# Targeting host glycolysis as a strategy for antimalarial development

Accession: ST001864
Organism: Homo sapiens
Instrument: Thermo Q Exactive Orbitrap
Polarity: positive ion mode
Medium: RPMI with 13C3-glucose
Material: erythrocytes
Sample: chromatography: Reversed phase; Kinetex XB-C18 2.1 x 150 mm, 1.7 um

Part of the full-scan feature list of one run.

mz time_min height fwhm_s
277.905 1.39 8.7e5 8
215.958 1.39 8.2e5 9
259.939 1.39 8.0e5 7
279.902 1.39 6.7e5 6
225.030 1.39 6.6e5 6
155.991 1.39 6.0e5 11
261.936 1.39 5.3e5 3
248.928 1.39 5.2e5 6
148.956 1.39 4.4e5 6
207.969 1.39 4.1e5 4
340.871 1.39 3.7e5 5
180.942 1.39 3.4e5 5
150.951 1.40 6.8e6 8
219.973 1.40 1.7e6 5
126.494 1.40 1.5e6 7
134.956 1.40 1.4e6 8
191.977 1.40 1.2e6 10
168.962 1.40 1.1e6 7
152.951 1.40 9.2e5 9
203.452 1.40 7.4e5 5
118.508 1.40 7.0e5 13
319.001 1.40 6.4e5 13
154.990 1.40 5.5e5 6
230.960 1.40 3.5e5 8
208.980 1.40 3.4e5 8
75.056 1.40 3.1e5 3
79.029 1.41 2.2e6 8
76.040 1.41 5.9e5 5
127.513 1.41 5.1e5 8
108.001 1.41 5.1e5 4
182.944 1.41 4.5e5 8
117.006 1.41 3.9e5 4
152.947 1.41 3.1e5 7
81.018 1.42 1.5e8 9
79.013 1.42 2.2e6 9
167.954 1.42 1.2e6 9
255.963 1.42 9.0e5 8
114.986 1.42 7.3e5 6
98.513 1.42 5.9e5 4
373.887 1.42 5.6e5 5
180.946 1.42 5.6e5 6
131.974 1.42 4.7e5 6
139.988 1.42 4.4e5 6
79.046 1.42 4.4e5 14
154.947 1.42 4.0e5 8
176.951 1.42 3.9e5 4
135.927 1.42 3.4e5 6
273.962 1.43 6.2e6 11
113.108 1.43 3.1e6 14
113.964 1.43 2.4e6 8
162.974 1.43 2.0e6 16
196.956 1.43 1.6e6 6
141.959 1.43 1.4e6 5
172.977 1.43 9.1e5 6
185.964 1.43 9.0e5 10
159.969 1.43 5.5e5 5
328.998 1.43 5.5e5 4
406.005 1.43 5.1e5 5
99.513 1.43 4.8e5 5
271.967 1.43 4.6e5 5
182.985 1.43 4.3e5 4
219.010 1.43 4.1e5 8
217.969 1.43 3.8e5 4
219.048 1.43 3.8e5 4
327.991 1.43 3.6e5 3
177.949 1.43 3.0e5 3
195.949 1.44 4.7e6 18
245.968 1.44 2.8e6 11
107.000 1.44 1.3e6 16
116.006 1.44 1.0e6 11
88.507 1.44 9.4e5 6
247.963 1.44 4.3e5 6
303.953 1.44 3.3e5 4
259.958 1.44 3.2e5 6
198.957 1.44 3.2e5 8
76.040 1.45 1.0e6 6
88.076 1.45 1.0e6 6
180.984 1.45 8.0e5 16
117.103 1.45 5.3e5 6
217.014 1.45 3.6e5 11
193.953 1.47 3.1e5 6
79.020 1.51 1.8e7 6
101.004 1.51 9.8e6 3
191.049 1.51 3.4e5 3
81.029 1.52 4.1e5 4
274.103 1.53 3.3e5 3
123.055 1.54 4.3e7 3
150.058 1.54 4.4e6 3
137.046 1.54 3.0e6 3
133.032 1.54 8.9e5 2
81.018 1.55 8.1e7 4
349.054 1.55 6.4e5 8
127.513 1.55 4.9e5 4
223.944 1.56 2.4e6 19
97.512 1.56 1.0e6 32
172.977 1.56 5.6e5 11
213.959 1.56 3.1e5 4
114.092 1.57 2.1e6 29
108.001 1.57 4.4e5 3
221.973 1.57 4.1e5 11
236.975 1.57 3.4e5 9
79.022 1.58 1.7e9 4
100.015 1.58 6.2e5 11
338.101 1.59 1.6e6 4
126.494 1.59 3.1e5 10
141.959 1.60 1.9e6 5
108.001 1.60 4.0e5 6
98.513 1.61 7.5e5 4
79.022 1.63 1.3e9 3
91.022 1.64 4.6e5 16
141.959 1.65 2.7e6 6
165.055 1.65 4.9e5 18
135.945 1.65 4.8e5 11
79.022 1.66 9.6e8 3
182.081 1.66 1.9e6 13
136.076 1.66 9.2e5 19
354.096 1.66 5.4e5 4
87.101 1.66 4.3e5 16
93.038 1.66 4.2e5 15
81.026 1.67 2.4e6 17
109.020 1.67 6.8e5 35
346.038 1.67 3.9e5 6
308.091 1.70 2.0e8 4
132.102 1.70 2.0e7 15
86.097 1.70 8.2e6 16
290.135 1.70 4.6e6 4
149.023 1.70 3.8e6 18
615.175 1.70 3.0e6 4
179.048 1.70 3.0e6 4
114.092 1.70 2.2e6 5
233.059 1.70 1.5e6 4
330.073 1.70 1.2e6 6
346.047 1.70 6.7e5 6
123.044 1.70 6.6e5 20
451.034 1.70 6.4e5 3
291.065 1.70 5.8e5 4
162.022 1.70 5.0e5 4
668.086 1.70 4.8e5 4
362.010 1.70 4.7e5 6
361.002 1.70 4.5e5 6
439.017 1.70 4.4e5 6
188.071 1.70 4.3e5 26
76.023 1.70 4.3e5 4
77.022 1.70 4.2e5 4
241.154 1.70 4.1e5 27
245.059 1.70 3.8e5 4
324.402 1.70 3.7e5 4
174.992 1.70 3.7e5 7
187.985 1.70 3.1e5 5
233.982 1.71 1.5e6 4
230.983 1.71 3.0e5 8
267.970 1.72 4.6e5 6
98.513 1.73 1.0e6 7
81.018 1.74 4.2e7 10
320.091 1.74 4.3e6 4
191.049 1.74 3.6e5 4
332.562 1.74 3.2e5 7
117.006 1.75 3.0e5 24
141.959 1.78 3.3e6 5
108.001 1.78 4.3e5 18
79.014 1.79 5.8e5 4
90.508 1.79 3.0e5 51
98.513 1.80 1.3e6 5
79.024 1.82 3.8e6 8
348.070 1.82 1.8e6 8
79.030 1.86 5.8e5 8
98.513 1.88 1.4e6 3
141.959 1.89 3.5e6 6
251.070 1.91 5.8e5 6
141.983 1.92 4.1e5 82
81.018 1.93 2.7e7 6
111.021 1.97 8.0e5 74
89.507 1.97 7.0e5 39
79.015 1.97 3.4e5 6
112.018 1.97 3.1e5 74
74.061 2.01 9.5e6 11
274.092 2.01 9.4e5 16
79.022 2.02 4.5e8 8
97.992 2.02 3.6e5 82
81.521 2.04 5.5e5 69
74.061 2.09 8.8e6 3
99.513 2.09 1.8e6 74
115.964 2.09 8.4e5 82
110.020 2.09 7.4e5 44
169.977 2.09 6.6e5 78
200.972 2.09 3.3e5 72
303.884 2.09 3.2e5 49
130.050 2.12 3.1e6 9
81.018 2.13 2.0e7 6
149.023 2.13 5.2e6 29
229.975 2.13 3.7e5 8
107.951 2.14 5.9e5 73
140.951 2.14 5.5e5 69
79.022 2.15 4.0e8 6
182.985 2.16 1.8e6 39
171.993 2.18 6.7e5 75
98.513 2.19 1.8e6 36
79.024 2.23 2.3e6 7
81.018 2.25 1.4e7 3
74.061 2.25 8.9e6 4
